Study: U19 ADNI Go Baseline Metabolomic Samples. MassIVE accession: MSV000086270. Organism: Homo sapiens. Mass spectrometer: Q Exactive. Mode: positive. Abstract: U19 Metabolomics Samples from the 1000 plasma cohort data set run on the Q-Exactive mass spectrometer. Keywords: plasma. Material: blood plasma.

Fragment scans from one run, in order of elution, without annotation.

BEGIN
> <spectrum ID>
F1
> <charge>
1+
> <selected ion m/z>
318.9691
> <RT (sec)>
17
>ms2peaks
80.9482 / 72
82.9453 / 21
132.9870 / 1
135.0026 / 8
138.9061 / 15
140.9031 / 9
191.0398 / 5
198.9145 / 1
203.0521 / 100
204.0553 / 6
END

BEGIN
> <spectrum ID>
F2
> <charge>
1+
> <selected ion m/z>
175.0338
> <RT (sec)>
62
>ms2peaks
55.9351 / 22
58.0177 / 4
70.9585 / 5
73.9455 / 5
78.9974 / 10
87.9760 / 6
88.9688 / 20
90.9479 / 10
92.9007 / 8
97.0079 / 28
102.0551 / 5
103.9430 / 6
105.9553 / 5
106.9920 / 76
107.9505 / 11
112.0758 / 5
114.9716 / 10
125.0024 / 97
125.9607 / 10
126.9554 / 11
128.9506 / 100
130.0650 / 6
133.9264 / 12
134.0027 / 7
135.9450 / 41
139.8991 / 5
146.9611 / 42
151.9370 / 20
153.9557 / 12
158.0027 / 29
158.9611 / 6
166.0286 / 7
175.0333 / 31
END

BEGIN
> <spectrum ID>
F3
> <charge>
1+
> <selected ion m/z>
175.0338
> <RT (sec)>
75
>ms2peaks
50.0070 / 5
55.9350 / 18
56.8988 / 4
62.9825 / 7
78.9975 / 10
88.9688 / 19
90.9480 / 8
92.9005 / 5
97.0079 / 23
106.9920 / 62
107.9503 / 8
114.9714 / 12
125.0023 / 95
125.9606 / 6
126.9552 / 9
128.9506 / 100
133.9265 / 16
135.9450 / 51
146.0596 / 11
146.9610 / 55
148.0181 / 9
151.9371 / 20
153.9555 / 20
158.0023 / 40
158.9609 / 11
175.0336 / 43
END

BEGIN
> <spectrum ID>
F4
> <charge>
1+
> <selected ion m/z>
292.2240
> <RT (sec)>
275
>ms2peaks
61.9368 / 6
76.8755 / 6
80.9483 / 28
90.9769 / 33
140.1851 / 6
150.8198 / 7
156.9478 / 7
168.1613 / 8
174.8086 / 8
206.1989 / 8
239.1626 / 8
272.2403 / 8
292.2240 / 100
END

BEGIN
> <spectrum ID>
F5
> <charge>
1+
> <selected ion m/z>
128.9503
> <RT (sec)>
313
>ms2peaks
57.0707 / 3
59.0612 / 4
62.9824 / 2
70.0659 / 2
71.0862 / 2
72.9377 / 2
74.0243 / 5
74.0970 / 3
77.9992 / 9
82.0657 / 6
84.0450 / 7
84.0812 / 17
85.0402 / 4
85.0654 / 2
86.0068 / 4
87.0044 / 100
88.0761 / 2
88.1127 / 2
88.9530 / 4
96.0096 / 15
111.9686 / 5
112.0759 / 2
113.9637 / 75
128.9536 / 3
END

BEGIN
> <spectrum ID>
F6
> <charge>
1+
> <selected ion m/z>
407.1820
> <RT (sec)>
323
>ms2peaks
58.9515 / 3
60.0203 / 3
80.9483 / 5
90.9769 / 31
107.9473 / 3
119.8715 / 4
124.1487 / 4
147.1704 / 4
147.9212 / 4
164.1519 / 3
172.1711 / 3
178.0751 / 3
199.2073 / 4
218.8463 / 3
220.9341 / 16
311.8592 / 4
383.7773 / 4
403.2469 / 3
407.1819 / 100
END

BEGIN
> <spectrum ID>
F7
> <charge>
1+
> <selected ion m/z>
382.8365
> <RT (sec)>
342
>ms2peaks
55.9716 / 3
56.0410 / 3
64.9780 / 3
88.9694 / 3
90.9769 / 100
111.0331 / 3
187.8949 / 4
192.2381 / 3
221.1213 / 3
227.0823 / 5
236.9066 / 10
248.2507 / 4
283.1450 / 15
339.2080 / 9
END

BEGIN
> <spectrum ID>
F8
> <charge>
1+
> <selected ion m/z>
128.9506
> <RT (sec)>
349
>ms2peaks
72.9376 / 1
77.9992 / 6
82.0655 / 1
84.0811 / 4
86.0067 / 7
87.0044 / 100
96.0096 / 12
110.0201 / 2
111.9684 / 5
113.9637 / 75
END

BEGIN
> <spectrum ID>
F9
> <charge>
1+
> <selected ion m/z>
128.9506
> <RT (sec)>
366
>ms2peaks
77.9992 / 8
82.0656 / 1
84.0812 / 4
85.0400 / 1
86.0067 / 7
87.0044 / 100
96.0095 / 10
111.9684 / 5
113.9637 / 76
END

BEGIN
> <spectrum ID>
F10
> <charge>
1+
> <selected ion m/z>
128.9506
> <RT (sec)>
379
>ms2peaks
59.0610 / 2
70.0658 / 1
74.0241 / 1
77.9992 / 7
82.0656 / 1
84.0448 / 1
84.0812 / 3
85.0400 / 2
86.0068 / 7
87.0044 / 100
96.0096 / 13
110.0201 / 1
111.0918 / 1
111.9685 / 5
112.9669 / 1
113.9637 / 72
END

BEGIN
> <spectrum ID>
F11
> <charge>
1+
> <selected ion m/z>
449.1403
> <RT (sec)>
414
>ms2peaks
56.0222 / 6
80.9482 / 11
89.0091 / 8
90.9769 / 100
107.9674 / 7
184.8886 / 14
195.8825 / 7
236.9054 / 11
281.1636 / 7
289.7867 / 8
END

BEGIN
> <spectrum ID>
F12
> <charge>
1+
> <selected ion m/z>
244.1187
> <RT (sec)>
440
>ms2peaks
90.9768 / 4
96.9687 / 4
107.0606 / 11
107.9670 / 13
113.9753 / 3
135.0790 / 4
137.1410 / 3
162.0661 / 16
162.9067 / 39
163.9067 / 3
179.1843 / 5
180.9544 / 7
184.8888 / 8
202.8774 / 3
226.1799 / 8
244.1187 / 100
END

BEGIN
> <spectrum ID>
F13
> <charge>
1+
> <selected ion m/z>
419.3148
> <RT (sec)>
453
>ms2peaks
57.0705 / 38
70.9167 / 3
71.0861 / 95
72.0893 / 6
85.1016 / 37
125.0901 / 4
149.0230 / 100
150.0264 / 12
201.1644 / 4
221.8795 / 4
END

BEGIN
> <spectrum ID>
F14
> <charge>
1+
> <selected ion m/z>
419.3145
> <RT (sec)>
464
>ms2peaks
57.0706 / 21
58.0739 / 1
71.0861 / 42
72.0894 / 2
85.1016 / 24
86.1049 / 2
149.0230 / 100
150.0264 / 9
END

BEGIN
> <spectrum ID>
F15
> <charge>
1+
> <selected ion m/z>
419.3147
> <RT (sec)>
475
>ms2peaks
57.0706 / 32
59.8958 / 2
67.0293 / 2
71.0861 / 67
72.0895 / 3
83.0035 / 2
85.1016 / 37
86.1050 / 3
98.0712 / 2
121.9591 / 2
149.0230 / 100
150.0263 / 7
158.0837 / 2
282.9247 / 2
299.1743 / 2
373.9309 / 2
400.6859 / 2
END

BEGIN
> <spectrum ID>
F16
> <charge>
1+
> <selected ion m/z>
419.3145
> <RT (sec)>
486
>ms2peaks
51.9276 / 2
57.0706 / 33
68.9280 / 3
68.9315 / 3
71.0860 / 66
72.0893 / 6
85.1016 / 30
93.8995 / 3
124.8803 / 3
149.0230 / 100
150.0266 / 10
173.9756 / 3
226.9769 / 3
257.2856 / 3
291.3618 / 4
299.9966 / 3
321.1575 / 4
334.0410 / 3
403.1709 / 3
END

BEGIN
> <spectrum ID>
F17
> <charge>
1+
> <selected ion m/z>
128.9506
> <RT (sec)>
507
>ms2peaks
72.9375 / 1
77.9991 / 11
86.0067 / 6
87.0043 / 100
96.0095 / 8
110.0201 / 1
111.9684 / 6
113.9636 / 79
END

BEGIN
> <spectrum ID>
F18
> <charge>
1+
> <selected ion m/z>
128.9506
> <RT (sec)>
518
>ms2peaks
72.9376 / 1
77.9992 / 8
84.0811 / 1
86.0067 / 6
87.0044 / 100
96.0096 / 11
97.0078 / 1
110.0200 / 1
111.9684 / 5
113.9637 / 73
END
